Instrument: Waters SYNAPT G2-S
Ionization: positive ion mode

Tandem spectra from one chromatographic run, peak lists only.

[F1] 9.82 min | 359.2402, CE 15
Mass	359.2396	119.0884	268.2572	213.1023	274.7971	192.9470	224.0315	234.9803	121.1010	218.1277
rel_int	100	10	4	3	3	3	3	2	2	2

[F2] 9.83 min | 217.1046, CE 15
Mass	135.0694	150.0660	146.0928	178.1080	105.0727	105.0684	203.0800	118.0524	147.0824	199.0821
rel_int	100	80	69	67	54	52	51	45	45	43

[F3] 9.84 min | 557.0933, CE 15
Mass	557.0941	350.7263	216.8374	362.7581	385.1962	268.8467	283.2669	301.2094	521.9694	398.8814
rel_int	100	44	43	34	33	25	23	22	20	20

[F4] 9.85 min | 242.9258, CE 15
Mass	213.0958	215.1291	215.0954	228.1433	198.1024	114.1128	184.1159	131.0603	201.0598	202.1224
rel_int	100	95	87	87	75	62	60	48	48	48

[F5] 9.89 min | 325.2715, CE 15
Mass	325.2684	114.0220	126.0164	125.1040	193.8272	195.0048	111.1326	177.0710	263.0710	143.8260
rel_int	100	48	44	40	36	36	35	34	33	32

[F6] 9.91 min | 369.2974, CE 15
Mass	369.2970	327.9704	339.0417	364.3677	247.0345	246.0119	305.8561	341.0181	184.8880	254.0569
rel_int	100	8	7	6	5	5	4	4	4	4

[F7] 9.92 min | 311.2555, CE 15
Mass	189.0573	297.1408	277.3214	254.1053	199.1066	311.2552	255.2182	195.9532	197.0151	216.9475
rel_int	100	49	44	42	38	38	36	33	33	31

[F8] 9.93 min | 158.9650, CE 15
Mass	143.0742	147.0938	144.0802	143.0596
rel_int	100	91	78	50

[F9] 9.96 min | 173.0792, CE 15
Mass	138.8379	120.0802	132.0687	173.0826	141.0609	117.0595	158.0872	148.0762	164.1270	158.0789
rel_int	100	87	64	64	53	48	45	40	38	36

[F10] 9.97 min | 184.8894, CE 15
Mass	104.0483	105.0527	148.0921	164.9428	157.1006	108.0459	169.1374	105.0737
rel_int	100	83	62	55	47	38	34	32

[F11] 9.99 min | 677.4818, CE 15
Mass	677.4827	419.7103	360.3551	281.0359	362.7580	389.2427	200.8636	445.1218	543.3766	306.0671
rel_int	100	81	65	54	54	53	52	48	48	42

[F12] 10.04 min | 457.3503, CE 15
Mass	457.3525	156.8868	312.2912	396.2977	186.9142	258.8236	358.3805	288.1614	346.7918	184.8898
rel_int	100	8	8	6	5	5	5	5	4	4

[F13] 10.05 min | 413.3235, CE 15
Mass	413.3229	224.1448	298.2507	224.0968	358.8831	105.0035	373.2748	239.0279	127.0550	144.0817
rel_int	100	7	7	6	6	5	5	4	4	4

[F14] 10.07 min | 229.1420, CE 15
Mass	133.0774	133.0904	146.0830	203.0799	189.1128	170.8899	144.0822	187.0896	127.0341	109.0052
rel_int	100	80	76	63	61	61	58	46	43	41

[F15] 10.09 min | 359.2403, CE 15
Mass	359.2382	114.0147	102.9455	320.2006	336.0381	222.9088	281.6960	332.8925	165.9053	121.0940
rel_int	100	12	12	10	10	9	7	7	6	6

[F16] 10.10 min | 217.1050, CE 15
Mass	115.0887	151.0977	177.0499	201.0074	188.0711	159.0928	120.0827	175.1203	217.1049	201.1005
rel_int	100	71	68	56	53	51	49	49	49	46

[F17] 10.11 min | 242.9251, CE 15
Mass	130.0639	124.0928	182.8764	133.0691	184.8908	200.1225	197.9780	132.0687	158.0936	170.0675
rel_int	100	86	66	61	41	41	34	32	28	28

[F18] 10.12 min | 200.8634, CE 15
Mass	145.0773	148.1037	188.1061	133.0804	116.0473	160.0990	175.0983	159.0954	160.0865	132.0512
rel_int	100	84	67	56	47	45	45	41	41	39

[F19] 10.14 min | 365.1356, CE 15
Mass	229.7532	117.1375	133.1041	275.3424	198.0256	263.7376	302.6966	365.1303	260.8119	206.8905
rel_int	100	82	78	78	65	65	65	63	54	52

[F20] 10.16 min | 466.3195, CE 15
Mass	466.3212	136.9717	195.0048	156.0447	340.8480	139.0254	390.1263	396.1380	213.0759	184.8929
rel_int	100	34	15	11	7	6	6	6	5	5

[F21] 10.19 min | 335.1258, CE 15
Mass	311.0837	198.8685	143.0891	289.2950	262.1393	109.1022	161.1059
rel_int	100	87	83	83	78	74	74

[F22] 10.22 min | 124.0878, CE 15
Mass	124.0888	121.6673	117.7748	106.4480	117.6301	113.1881	119.8290	106.3736	117.6100	108.4602
rel_int	100	63	57	49	45	44	41	37	35	33

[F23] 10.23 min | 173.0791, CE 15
Mass	130.0634	118.0643	135.0693	133.0754	117.0438	117.0563	156.0788	133.0604	140.0529	160.0866
rel_int	100	74	59	58	52	52	50	40	36	36

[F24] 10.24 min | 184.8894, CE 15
Mass	157.0897	171.0932	128.0615	155.0717	130.0652	172.1035	142.0719	127.9224	131.0723
rel_int	100	86	65	49	43	35	31	27	27

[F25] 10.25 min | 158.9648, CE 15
Mass	156.0802	146.0829	143.0681	144.0713	143.0736
rel_int	100	77	61	48	43

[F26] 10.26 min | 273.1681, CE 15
Mass	273.1665	135.0033	176.1468	119.0621	213.7781	156.0438	202.0472	131.0811	204.0590	143.0727
rel_int	100	20	19	15	15	14	13	12	10	10

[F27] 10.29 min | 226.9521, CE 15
Mass	106.0637	188.0930	114.1273	142.0693	189.1169	162.1226	222.9346	172.0978	146.0845	165.0691
rel_int	100	87	84	74	71	68	63	55	50	50

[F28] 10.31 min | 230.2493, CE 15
Mass	174.1027	161.1049	187.1213	133.9330	188.1051	174.1268	171.1727	143.1437	173.1062	191.1218
rel_int	100	96	72	53	51	49	45	40	40	40

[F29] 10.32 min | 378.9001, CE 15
Mass	371.0039	184.8914	195.0017	134.0947	253.1310	184.9771	204.0666	201.0833	309.2670	184.8851
rel_int	100	85	69	55	45	39	38	29	29	26

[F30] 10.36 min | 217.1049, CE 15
Mass	133.0769	162.0998	163.0328	170.0974	143.8481	191.1268	142.0636	179.0799	150.9437	192.9719
rel_int	100	39	37	36	35	33	32	32	31	31

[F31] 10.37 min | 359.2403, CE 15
Mass	359.2399	268.3025	322.2641	230.1006	185.8901	338.8003	262.8750	291.1970	283.3147	276.0560
rel_int	100	10	6	5	4	4	4	4	4	3

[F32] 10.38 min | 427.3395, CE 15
Mass	427.3427	427.3332	158.9660	311.2912	331.1881	401.8362	312.2966	285.0719	145.0851	211.0864
rel_int	100	40	18	12	7	7	6	6	5	5

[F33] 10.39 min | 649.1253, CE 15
Mass	226.9519	649.1270	439.3479	563.3596	158.9659	446.8113	630.2552	176.0685	183.0648	174.9384
rel_int	100	82	64	57	55	51	45	43	41	38

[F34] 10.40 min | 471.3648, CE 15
Mass	471.3675	201.8647	276.8818	270.8481	150.9757	411.0669	369.2551	201.1689	335.9942	431.2314
rel_int	100	38	31	23	20	20	17	15	14	14

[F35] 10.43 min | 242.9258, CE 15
Mass	202.1622	175.1243	131.0635	148.0628	118.9756	184.1101	184.8881	172.1145	174.0621	116.9744
rel_int	100	83	83	66	65	56	53	50	50	47

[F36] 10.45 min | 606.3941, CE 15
Mass	606.3929	355.0707	268.8523	465.3006	464.3078	534.3714	184.8897	453.1575	200.8633	403.0394
rel_int	100	36	32	23	19	17	16	15	15	15

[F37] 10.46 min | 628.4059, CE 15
Mass	342.1070	516.2894	218.8380	256.0428	451.1826	224.0284	378.8026	238.8830	302.1632	562.3597
rel_int	100	89	87	78	78	76	76	69	69	69

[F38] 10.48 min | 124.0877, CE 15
Mass	124.0893	112.9300	110.0025	107.0603	104.1184	120.8615	114.0535
rel_int	100	93	36	32	29	27	25

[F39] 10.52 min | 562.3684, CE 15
Mass	184.8870	562.3690	221.9912	185.0642	260.8606	429.2798	224.0316	315.0310	504.2044	492.2416
rel_int	100	84	77	54	49	41	38	36	36	33

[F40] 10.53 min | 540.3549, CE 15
Mass	200.8649	320.8605	135.0054	503.3594	226.0178	292.2833	267.0380	324.1814	254.9319	346.7876
rel_int	100	46	43	42	28	28	25	25	25	24

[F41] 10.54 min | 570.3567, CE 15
Mass	525.3560	138.9078	555.4165	480.0917	317.2149	304.8616	460.8726	559.3724	189.0536	164.9230
rel_int	100	98	76	67	62	57	57	57	52	52

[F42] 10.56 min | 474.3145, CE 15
Mass	474.3170	135.0029	302.2649	109.1394	430.4185	426.0459	446.4392	395.0806	256.7426	408.8165
rel_int	100	32	23	22	21	20	20	20	19	19

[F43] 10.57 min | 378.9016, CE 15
Mass	313.0495	322.8331	278.1295	212.2482	231.0603	341.2058	198.0932	326.2034	137.1192	151.0992
rel_int	100	97	85	76	76	76	74	74	68	68

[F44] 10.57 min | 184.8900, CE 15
Mass	146.0987	126.0900	170.0680	171.0925	119.0609	174.1134	106.0694	154.0641	119.0661	132.0666
rel_int	100	74	67	67	63	60	47	47	39	35

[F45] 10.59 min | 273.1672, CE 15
Mass	273.1679	163.1289	151.0590	105.0708	200.8694	181.0712	187.0874	213.1167	242.1120	129.0669
rel_int	100	34	33	30	25	24	24	24	23	22

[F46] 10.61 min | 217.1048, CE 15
Mass	159.0901	178.0434	217.1018	117.9300	135.1055	211.8241	123.9201	174.7947	163.9169	178.9504
rel_int	100	83	73	70	63	59	52	48	46	46

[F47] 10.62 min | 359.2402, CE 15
Mass	359.2385	211.8273	103.0318	316.8826	255.1622	150.1818	158.9631	254.1229	292.7902	129.9099
rel_int	100	9	8	6	5	5	5	5	4	4

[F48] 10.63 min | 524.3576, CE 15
Mass	524.3596	345.2200	518.5607	320.8630	256.0606	321.8675	331.1154	353.8131	184.8905	416.6945
rel_int	100	10	9	8	8	7	6	5	5	5

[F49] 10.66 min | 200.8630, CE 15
Mass	174.1001	148.0829	173.0868	108.0810	130.0470	171.1033	115.0591	121.0770	161.0997	187.0977
rel_int	100	87	54	46	39	39	37	37	37	31

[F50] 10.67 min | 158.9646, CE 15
Mass	146.0671	144.0770	143.0757	102.0900	116.0639	134.0780
rel_int	100	90	86	69	66	54

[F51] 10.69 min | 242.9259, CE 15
Mass	109.0759	228.0107	171.8555	163.0964	195.9642	166.9289	120.9927	234.8551	118.1211	123.0812
rel_int	100	82	64	62	62	58	56	53	49	49

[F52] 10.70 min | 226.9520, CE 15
Mass	187.1111	184.1128	112.9370	148.0882	135.1039	189.1168	212.1097	149.0841	186.1051	109.1028
rel_int	100	87	81	81	77	71	60	54	46	44

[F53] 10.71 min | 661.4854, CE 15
Mass	661.4933	661.4785	441.0218	321.8615	242.9268	566.9188	229.9354	392.9461	584.3151	156.9883
rel_int	100	45	36	21	20	20	17	17	16	15

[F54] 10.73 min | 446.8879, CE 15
Mass	383.9922	106.9511	174.9376	199.1725	158.9653	155.0224	261.1106	107.9670	244.9292	403.1952
rel_int	100	61	50	48	31	27	24	22	22	20

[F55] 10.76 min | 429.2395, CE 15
Mass	311.2950	158.9647	185.1842	312.3022	185.0871	283.2643	344.8193	330.7070	391.7210	326.0850
rel_int	100	77	74	72	61	58	56	49	42	35

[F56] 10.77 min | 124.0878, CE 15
Mass	124.0887	113.0490	107.0615
rel_int	100	20	11

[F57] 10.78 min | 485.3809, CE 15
Mass	485.3778	471.3307	200.8616	216.8382	232.9826	304.2361	226.9502	402.7846	313.1990	112.8939
rel_int	100	11	10	6	6	5	4	4	4	4

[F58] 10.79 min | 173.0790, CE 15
Mass	144.0827	156.0792	130.0671	158.1019	148.0831	132.0693	160.0877	145.0835
rel_int	100	62	54	50	40	38	38	34

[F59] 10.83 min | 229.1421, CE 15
Mass	131.0685	158.0964	146.0697	173.1085	173.1634	151.0672	146.0830	189.1379	219.2731	186.2113
rel_int	100	84	82	82	80	62	61	61	61	57

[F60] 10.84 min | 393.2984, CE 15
Mass	393.2941	174.0974	209.8981	276.8954	173.1178	376.1866	393.3005	377.1954	303.8362	338.0847
rel_int	100	90	87	76	74	74	72	69	65	60

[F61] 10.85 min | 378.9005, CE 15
Mass	107.9669	323.2278	354.8192	289.2746	191.0667	227.1127	240.0580	184.8907	339.1645	243.0433
rel_int	100	90	67	62	49	49	46	41	41	38

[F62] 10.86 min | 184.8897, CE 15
Mass	160.0977	134.0722	144.0718	130.0687	120.0795	107.0873	144.9845	156.0817
rel_int	100	97	79	72	72	52	52	48

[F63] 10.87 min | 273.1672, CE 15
Mass	273.1663	108.0011	198.1272	191.1389	249.1308	232.1164	188.1053	120.0795	237.1013	215.1598
rel_int	100	27	27	21	20	19	19	18	17	16

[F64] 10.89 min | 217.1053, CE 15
Mass	182.1463	121.0748	177.0501	217.1054	146.0951	161.0943	119.0065	121.0835	107.8573	212.2000
rel_int	100	85	84	75	74	70	67	67	57	52

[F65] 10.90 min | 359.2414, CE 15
Mass	359.2396	252.3098	118.0881	189.1295	157.1044	302.0221	319.1641	336.0299	271.7725	289.1430
rel_int	100	7	6	6	5	5	5	5	5	5

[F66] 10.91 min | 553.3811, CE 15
Mass	553.3795	408.3234	367.1466	200.9582	282.8297	282.8147	234.8090	543.3409	158.9681	320.3445
rel_int	100	10	7	6	6	6	5	5	5	5

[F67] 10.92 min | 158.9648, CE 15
Mass	143.0775	119.0609	115.0536	157.0894	117.0587
rel_int	100	96	89	79	54

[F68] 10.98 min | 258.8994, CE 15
Mass	132.1021	171.0922	157.0625	160.0897	203.1441	201.1287	174.1273	248.1081	189.1180	184.1104
rel_int	100	86	75	64	61	58	56	53	47	42

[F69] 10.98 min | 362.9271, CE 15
Mass	158.8888	231.0968	184.8850	159.1844	227.0922	288.0957	321.1725	184.8938	229.0778	348.3541
rel_int	100	80	70	67	63	63	60	53	53	50

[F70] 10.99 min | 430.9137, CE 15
Mass	158.9632	345.2594	393.3053	121.1019	107.9867	249.0455	196.9325	393.2968	184.8909	400.0013
rel_int	100	48	48	46	43	37	34	31	29	26

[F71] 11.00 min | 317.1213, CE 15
Mass	317.1203	132.0813	162.0993	124.0418	162.0872	304.1439	280.1070	182.8945	185.2365	132.0579
rel_int	100	22	19	18	15	15	13	12	12	11

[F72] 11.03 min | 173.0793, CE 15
Mass	160.0897	130.0671	146.0981	158.0989	105.0718	159.1086	134.0984	158.0939	141.0590	133.0738
rel_int	100	87	79	74	57	51	37	33	32	31

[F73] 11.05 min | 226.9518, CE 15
Mass	209.0838	185.7956	185.0959	126.0933	187.1186	134.0958	212.0686	142.0877	184.1108	189.1349
rel_int	100	88	65	62	58	55	55	47	47	45

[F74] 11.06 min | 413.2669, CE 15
Mass	413.2698	297.2063	156.0476	371.1619	370.1103	255.2325	373.1259	213.0155	283.2634	349.8177
rel_int	100	77	75	66	61	52	48	46	45	43

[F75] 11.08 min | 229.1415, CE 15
Mass	148.0859	130.8334	189.1138	124.9343	132.1068	173.0937	144.1408	147.0959	162.1036	135.0237
rel_int	100	95	66	61	61	61	56	56	53	52

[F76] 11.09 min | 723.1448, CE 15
Mass	723.1383	433.1695	620.0942	384.7493	318.1135	556.8123	142.1631	337.2430	436.8544	670.4305
rel_int	100	20	20	16	14	13	13	12	12	11

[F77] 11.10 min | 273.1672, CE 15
Mass	273.1662	234.1604	198.1023	202.1560	227.1633	155.0831	177.2130	148.0895	188.1443	240.8738
rel_int	100	33	29	23	23	20	18	17	15	15

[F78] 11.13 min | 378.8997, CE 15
Mass	106.9523	184.8872	339.1602	240.7543	184.8944	184.9812	340.3492	337.2007	174.9382	176.8778
rel_int	100	94	75	73	61	57	55	52	45	45

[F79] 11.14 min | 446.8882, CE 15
Mass	202.1189	159.9688	106.9503	175.0376	244.8462	242.9206	311.0425	313.1729	274.0746	358.1973
rel_int	100	62	49	39	38	25	23	23	22	22

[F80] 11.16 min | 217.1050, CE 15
Mass	217.1073	201.8174	171.9633	207.1291	142.0121	135.9271	195.2028	213.7818	114.9944	184.7869
rel_int	100	61	59	50	48	44	39	39	38	38

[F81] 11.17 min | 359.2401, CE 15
Mass	359.2394	205.1031	296.9740	235.1277	261.8993	193.2354	242.1843	304.0954	316.1901	281.9772
rel_int	100	8	7	7	7	5	5	5	4	4

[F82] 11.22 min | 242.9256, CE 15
Mass	219.1582	128.0630	144.0845	233.2082	154.1070	238.9552	157.1040	226.8587	214.1501	229.0746
rel_int	100	80	80	80	76	76	69	65	63	57

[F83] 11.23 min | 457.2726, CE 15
Mass	206.8311	184.8854	258.1183	453.1763	185.8916	369.9710	413.1631	209.1860	121.0279	385.3452
rel_int	100	82	57	51	45	45	43	42	41	41

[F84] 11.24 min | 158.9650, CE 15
Mass	122.0744	134.0751	146.0882	113.9007	117.0737	116.0567	117.0600	115.0547
rel_int	100	62	57	42	38	36	34	30

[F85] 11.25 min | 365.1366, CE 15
Mass	230.1299	365.1349	174.0670	174.9874	270.1870	178.1656	326.8357	143.0806	326.9604	202.1236
rel_int	100	86	75	72	67	67	64	61	56	53

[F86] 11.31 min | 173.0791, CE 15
Mass	144.0797	161.0818	114.0800	158.1012	105.0391	115.0581	127.0684	100.0401	119.0746	135.0652
rel_int	100	59	56	56	36	36	33	31	30	30

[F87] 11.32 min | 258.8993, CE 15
Mass	244.1139	220.1719	216.1389	187.1531	131.0608	245.1518	149.0696	230.1149	241.2778	119.0718
rel_int	100	95	84	77	68	68	66	64	61	50

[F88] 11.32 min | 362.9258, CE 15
Mass	174.0902	325.1806	297.1050	216.0947	325.2787	216.8391	122.0724	225.0319	251.1012	307.1379
rel_int	100	87	73	70	70	63	57	53	50	50

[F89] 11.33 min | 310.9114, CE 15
Mass	165.1280	186.9119	236.1087	119.0511	252.1306	239.1425	298.1599	268.2678	156.0850	230.1406
rel_int	100	95	88	76	76	71	67	62	57	55

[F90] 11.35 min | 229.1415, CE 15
Mass	147.0759	114.0559	158.0939	172.0891	189.0556	111.8687	116.9203	199.0838	229.1404	152.0936
rel_int	100	88	73	70	66	62	59	59	59	54

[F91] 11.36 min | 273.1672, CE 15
Mass	273.1681	216.1758	156.1401	196.1140	111.0726	212.1229	227.2027	176.1460	204.0210	135.0008
rel_int	100	29	24	22	21	19	19	18	17	17

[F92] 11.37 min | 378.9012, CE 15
Mass	313.0556	155.0878	191.0919	254.1399	212.1613	306.2523	144.9364	173.0777	270.1912	364.2663
rel_int	100	79	76	63	58	42	39	39	39	39

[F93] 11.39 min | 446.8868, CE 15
Mass	381.2027	442.7751	185.8935	246.2927	106.9522	142.9484	176.0406	357.2071	369.2932	151.9897
rel_int	100	87	80	80	67	61	57	54	52	33

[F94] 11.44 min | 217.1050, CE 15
Mass	172.0604	184.0833	148.0847	136.0219	147.0380	199.1220	160.1142	128.0633	162.0892	212.2373
rel_int	100	95	90	76	69	64	51	47	44	42

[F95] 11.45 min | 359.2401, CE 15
Mass	359.2414	242.2924	224.0341	268.3065	296.9190	232.9774	302.0679	201.1284	231.0899	183.0049
rel_int	100	11	8	6	6	5	4	4	4	4

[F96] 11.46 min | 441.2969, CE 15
Mass	441.2910	321.1597	199.1485	199.1712	188.1471	358.1530	241.0398	315.8248	345.2129
rel_int	100	58	47	42	40	35	27	27	25

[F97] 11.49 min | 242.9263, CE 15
Mass	179.9400	191.2446	112.9774	132.9735	174.0903	136.0924	135.1783	139.8777	205.1414	212.1211
rel_int	100	92	85	81	79	77	69	67	65	63

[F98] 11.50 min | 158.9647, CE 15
Mass	121.9005	146.0958	157.0901	147.0915	147.0831	143.0729	108.0685	156.0829	119.0517	106.0676
rel_int	100	87	82	73	62	58	56	53	49	44

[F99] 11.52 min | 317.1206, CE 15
Mass	184.8900	237.1158	206.1873	199.1368	295.9340	179.1529	290.1907	291.3629	275.1284	157.0921
rel_int	100	56	52	46	40	35	35	35	33	32

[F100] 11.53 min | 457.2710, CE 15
Mass	184.8870	399.3098	135.0033	337.2811	233.1311	252.8788	136.9607	146.8133	299.2351	284.2626
rel_int	100	41	33	31	30	30	27	25	25	23
